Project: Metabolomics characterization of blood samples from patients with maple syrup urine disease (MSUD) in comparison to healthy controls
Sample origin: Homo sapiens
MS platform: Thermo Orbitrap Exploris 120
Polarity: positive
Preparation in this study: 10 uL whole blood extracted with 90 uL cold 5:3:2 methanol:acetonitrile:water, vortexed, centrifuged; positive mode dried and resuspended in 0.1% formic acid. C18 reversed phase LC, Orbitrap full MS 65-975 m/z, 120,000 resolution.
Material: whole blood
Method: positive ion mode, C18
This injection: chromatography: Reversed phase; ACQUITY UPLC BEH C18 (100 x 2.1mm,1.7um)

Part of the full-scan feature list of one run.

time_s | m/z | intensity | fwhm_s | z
95 | 166.0771 | 1.4e6 | 3 | -
96 | 147.0501 | 7.1e6 | 44 | -
96 | 184.9694 | 1.5e6 | 47 | -
96 | 171.0751 | 2.0e6 | 3 | -
96 | 82.0142 | 1.5e6 | 15 | -
96 | 173.1246 | 1.4e6 | 8 | -
96 | 134.0447 | 1.2e6 | 12 | -
97 | 171.1243 | 3.1e6 | 8 | -
97 | 159.0136 | 2.5e6 | 48 | -
97 | 153.0846 | 1.2e6 | 7 | -
97 | 136.0802 | 1.1e6 | 3 | -
97 | 126.1093 | 9.5e5 | 9 | -
97 | 105.0035 | 8.1e6 | 22 | -
97 | 154.0909 | 2.8e6 | 7 | -
97 | 105.0666 | 2.2e6 | 2 | -
97 | 297.1074 | 2.1e6 | 8 | 1
97 | 111.0744 | 2.0e6 | 8 | 1
97 | 129.0396 | 1.7e6 | 46 | -
97 | 95.0495 | 9.6e6 | 3 | 1
97 | 103.1120 | 8.6e6 | 12 | -
97 | 193.0994 | 6.0e6 | 8 | 1
97 | 81.0703 | 2.8e6 | 45 | -
97 | 98.1016 | 8.2e5 | 5 | -
98 | 106.0733 | 1.3e7 | 3 | 1
98 | 108.0858 | 4.3e6 | 8 | -
98 | 112.0807 | 4.3e6 | 7 | -
98 | 166.0485 | 3.0e6 | 4 | -
98 | 209.0732 | 2.7e6 | 7 | -
98 | 98.0683 | 2.7e6 | 3 | -
98 | 97.0620 | 2.6e6 | 7 | -
98 | 95.0797 | 1.6e6 | 7 | -
98 | 136.0804 | 1.2e6 | 7 | -
98 | 170.1112 | 1.0e7 | 9 | -
98 | 166.0774 | 4.0e6 | 3 | -
98 | 105.0671 | 2.9e6 | 7 | -
98 | 271.0740 | 2.6e6 | 16 | -
98 | 120.0754 | 2.1e6 | 2 | -
98 | 137.0595 | 2.1e6 | 26 | -
98 | 249.1844 | 2.0e6 | 310 | -
98 | 94.0734 | 1.6e6 | 8 | -
98 | 134.0679 | 1.4e6 | 6 | -
98 | 149.0476 | 1.3e6 | 8 | -
98 | 99.0745 | 1.2e6 | 7 | -
98 | 215.0811 | 8.6e5 | 9 | -
98 | 126.0962 | 8.1e5 | 7 | -
98 | 179.1064 | 7.8e5 | 68 | -
99 | 131.0491 | 7.9e6 | 3 | -
99 | 172.1144 | 1.9e6 | 7 | -
99 | 84.9601 | 1.3e6 | 54 | -
99 | 97.0953 | 9.9e5 | 7 | -
99 | 143.9966 | 9.2e5 | 4 | -
99 | 106.0733 | 1.1e7 | 4 | 1
99 | 118.0864 | 6.4e6 | 4 | -
99 | 98.0683 | 2.9e6 | 4 | -
99 | 99.0808 | 1.5e6 | 78 | -
99 | 239.0921 | 1.2e6 | 7 | -
99 | 336.1956 | 8.2e5 | 7 | -
100 | 166.1250 | 4.7e6 | 10 | 1
100 | 135.0742 | 3.6e6 | 7 | -
100 | 120.1048 | 3.2e6 | 9 | -
100 | 234.0607 | 2.4e6 | 10 | -
100 | 163.1115 | 2.3e6 | 15 | -
100 | 123.0996 | 1.3e6 | 7 | -
100 | 307.1553 | 1.1e6 | 10 | -
100 | 99.0443 | 7.9e5 | 28 | -
100 | 149.0595 | 7.2e6 | 10 | -
100 | 204.0418 | 4.3e6 | 9 | 1
100 | 120.0849 | 3.0e6 | 5 | -
100 | 121.0778 | 1.9e6 | 11 | -
100 | 166.0993 | 1.8e6 | 6 | -
100 | 122.0682 | 9.7e5 | 24 | -
100 | 122.0901 | 8.1e5 | 6 | -
101 | 107.0493 | 9.0e6 | 5 | -
101 | 118.0652 | 3.2e6 | 7 | -
101 | 168.0900 | 2.4e6 | 10 | -
101 | 123.0139 | 1.4e6 | 34 | -
101 | 102.0916 | 5.7e6 | 25 | -
101 | 79.0758 | 2.4e6 | 37 | -
102 | 79.0547 | 2.2e6 | 11 | -
102 | 105.0701 | 1.7e6 | 11 | -
102 | 129.1273 | 1.4e6 | 40 | -
102 | 136.0215 | 1.2e6 | 126 | -
102 | 148.0755 | 8.7e5 | 9 | -
102 | 93.0702 | 4.0e6 | 11 | -
102 | 102.0467 | 2.6e6 | 10 | -
102 | 331.1645 | 1.0e6 | 6 | -
102 | 150.0629 | 8.9e5 | 4 | -
103 | 91.0546 | 1.0e7 | 11 | 1
103 | 119.0730 | 2.5e6 | 9 | -
103 | 77.0393 | 1.5e6 | 7 | -
103 | 94.0655 | 1.2e6 | 105 | -
103 | 108.0527 | 1.2e6 | 8 | -
103 | 107.0857 | 7.9e5 | 6 | -
103 | 149.0232 | 1.1e7 | 71 | -
103 | 188.0679 | 1.1e7 | 10 | 1
103 | 131.0491 | 1.0e7 | 7 | 1
103 | 153.1272 | 1.1e6 | 96 | -
103 | 251.1637 | 1.1e6 | 128 | -
103 | 121.0649 | 8.4e6 | 40 | -
103 | 110.0089 | 6.9e6 | 13 | -
103 | 167.0829 | 3.1e6 | 10 | -
103 | 302.1240 | 2.0e6 | 10 | -
103 | 210.0498 | 1.5e6 | 7 | -
103 | 95.0859 | 1.2e6 | 81 | -
103 | 226.0236 | 1.2e6 | 7 | -
103 | 83.0496 | 8.0e5 | 23 | -
104 | 82.0655 | 1.1e7 | 2 | -
104 | 166.0721 | 1.3e6 | 5 | -
104 | 150.0630 | 7.8e5 | 4 | -
104 | 163.0751 | 2.4e6 | 116 | -
104 | 445.1190 | 1.2e6 | 54 | -
105 | 166.1031 | 1.6e6 | 7 | -
105 | 166.0666 | 8.1e5 | 4 | -
105 | 101.0964 | 7.7e5 | 62 | -
105 | 107.0493 | 6.9e6 | 3 | -
105 | 175.0014 | 6.1e6 | 29 | 1
105 | 107.0795 | 4.2e6 | 3 | -
105 | 145.0494 | 2.6e6 | 79 | -
105 | 120.0766 | 2.4e6 | 4 | -
105 | 149.0477 | 1.2e6 | 21 | -
105 | 120.0903 | 8.7e5 | 9 | -
106 | 114.0735 | 7.3e6 | 14 | -
106 | 120.0861 | 2.6e6 | 5 | -
106 | 107.0010 | 1.7e6 | 44 | -
106 | 165.0606 | 1.2e6 | 39 | -
106 | 355.0692 | 1.1e6 | 47 | -
106 | 88.0761 | 6.8e6 | 12 | -
106 | 145.0344 | 1.6e6 | 55 | -
107 | 105.0035 | 8.4e6 | 11 | -
107 | 215.1638 | 8.6e5 | 85 | -
108 | 137.1323 | 9.7e5 | 71 | -
109 | 166.0481 | 1.5e6 | 8 | -
109 | 88.9907 | 9.0e5 | 42 | -
109 | 120.0568 | 9.0e5 | 3 | -
109 | 87.9939 | 8.4e5 | 43 | -
109 | 88.0761 | 6.6e6 | 5 | -
109 | 221.1532 | 9.5e5 | 85 | -
110 | 82.5375 | 7.2e6 | 3 | -
110 | 183.0802 | 4.9e6 | 305 | 1
110 | 118.0864 | 7.3e6 | 38 | -
110 | 110.0088 | 7.1e6 | 3 | -
111 | 106.0043 | 1.4e6 | 45 | -
111 | 82.5375 | 7.1e6 | 3 | -
111 | 86.9931 | 5.7e6 | 48 | -
111 | 141.9585 | 2.7e6 | 150 | -
111 | 132.0766 | 2.6e6 | 3 | -
111 | 72.0813 | 1.8e6 | 73 | -
112 | 103.0545 | 9.1e6 | 5 | -
113 | 82.0656 | 1.0e7 | 6 | -
113 | 134.0447 | 1.1e6 | 18 | -
113 | 88.0761 | 6.8e6 | 1 | -
113 | 114.0915 | 4.2e6 | 6 | -
114 | 73.0653 | 3.6e6 | 83 | -
114 | 103.1120 | 7.7e6 | 10 | -
114 | 89.0714 | 8.5e5 | 108 | -
115 | 137.0595 | 1.9e6 | 8 | -
115 | 82.5375 | 7.9e6 | 2 | -
115 | 114.0915 | 4.6e6 | 2 | -
115 | 161.0959 | 4.4e6 | 128 | -
115 | 119.0856 | 4.1e6 | 64 | -
115 | 100.0246 | 3.3e6 | 17 | -
115 | 111.1170 | 2.7e6 | 128 | 1
116 | 120.0657 | 1.8e6 | 27 | -
117 | 110.0089 | 6.9e6 | 7 | -
117 | 88.0761 | 6.6e6 | 5 | -
117 | 182.1034 | 1.0e6 | 29 | -
118 | 81.0704 | 1.9e6 | 10 | -
119 | 82.0656 | 1.0e7 | 6 | -
119 | 88.0761 | 7.3e6 | 2 | -
119 | 132.0767 | 2.2e6 | 3 | -
119 | 109.1014 | 2.0e6 | 131 | -
120 | 102.0916 | 7.0e6 | 10 | -
120 | 82.5376 | 1.1e7 | 9 | -
120 | 114.0735 | 8.0e6 | 14 | -
120 | 110.0089 | 7.5e6 | 7 | -
120 | 98.9845 | 6.7e6 | 14 | -
120 | 79.0184 | 1.3e6 | 44 | -
120 | 225.1311 | 7.7e5 | 51 | -
121 | 159.9690 | 1.1e6 | 89 | -
121 | 97.0079 | 8.0e5 | 39 | -
121 | 88.0761 | 7.0e6 | 10 | -
122 | 136.0756 | 7.7e5 | 3 | -
122 | 105.0036 | 6.6e6 | 11 | -
122 | 224.1277 | 5.4e6 | 43 | -
123 | 103.1120 | 6.2e6 | 11 | -
123 | 362.1550 | 1.4e6 | 10 | -
123 | 82.0142 | 2.7e6 | 21 | -
123 | 132.0767 | 2.6e6 | 4 | -
124 | 114.0915 | 5.3e6 | 5 | -
124 | 83.0379 | 2.0e6 | 2 | -
125 | 116.0707 | 6.6e6 | 28 | -
125 | 100.0247 | 4.8e6 | 9 | -
125 | 200.0401 | 9.7e5 | 25 | -
125 | 132.0767 | 2.2e6 | 3 | -
125 | 83.0609 | 1.8e6 | 14 | -
126 | 99.5315 | 9.7e5 | 18 | -
126 | 136.0756 | 8.8e5 | 5 | -
127 | 114.0735 | 8.6e6 | 4 | -
127 | 82.0656 | 1.2e7 | 5 | -
127 | 100.0247 | 5.0e6 | 2 | -
